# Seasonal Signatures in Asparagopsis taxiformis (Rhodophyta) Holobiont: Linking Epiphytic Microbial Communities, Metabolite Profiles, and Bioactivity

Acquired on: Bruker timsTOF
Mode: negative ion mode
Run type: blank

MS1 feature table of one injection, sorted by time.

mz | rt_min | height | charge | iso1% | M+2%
118.9267 | 0.31 | 1.2e3 | - | - | -
376.9064 | 0.51 | 1.2e3 | - | - | -
306.8973 | 0.61 | 1.3e3 | - | - | -
330.8802 | 0.61 | 1.2e3 | - | - | -
158.9439 | 0.66 | 1.3e3 | - | - | -
196.9039 | 0.70 | 1.3e3 | - | - | -
178.9031 | 0.70 | 1.2e3 | - | - | -
118.9270 | 0.71 | 1.5e3 | - | - | -
134.9238 | 0.75 | 1.2e3 | - | - | -
310.8780 | 0.78 | 1.3e3 | - | - | -
138.9104 | 0.87 | 1.3e3 | - | - | -
192.9113 | 0.90 | 1.2e3 | - | - | -
154.9473 | 1.06 | 1.2e3 | - | - | -
255.2329 | 1.18 | 1.3e3 | - | - | -
142.9961 | 1.37 | 1.4e3 | - | - | -
118.9517 | 1.37 | 1.3e3 | - | - | -
118.9270 | 1.40 | 1.4e3 | - | - | -
176.9357 | 1.55 | 1.4e3 | - | - | -
162.9601 | 1.61 | 1.2e3 | - | - | -
196.9034 | 1.62 | 1.2e3 | - | - | -
134.9233 | 1.95 | 1.4e3 | - | - | -
346.8477 | 2.05 | 1.4e3 | - | - | -
156.9432 | 2.12 | 1.2e3 | - | - | -
196.9036 | 2.17 | 1.3e3 | - | - | -
176.9357 | 2.38 | 1.3e3 | - | - | -
346.8485 | 2.41 | 1.4e3 | - | - | -
196.9036 | 2.46 | 1.2e3 | - | - | -
255.2331 | 2.53 | 1.4e3 | - | - | -
176.9360 | 2.69 | 1.4e3 | - | - | -
255.2330 | 3.01 | 1.3e3 | - | - | -
288.8874 | 3.08 | 1.5e3 | - | - | -
162.9603 | 3.08 | 1.2e3 | - | - | -
156.9430 | 3.11 | 1.2e3 | - | - | -
255.2333 | 3.53 | 1.3e3 | - | - | -
142.9961 | 3.56 | 1.2e3 | - | - | -
264.9079 | 3.58 | 1.4e3 | - | - | -
452.8126 | 3.73 | 1.2e3 | - | - | -
262.9072 | 4.04 | 1.2e3 | - | - | -
246.9302 | 4.06 | 1.4e3 | - | - | -
118.9518 | 4.06 | 1.3e3 | - | - | -
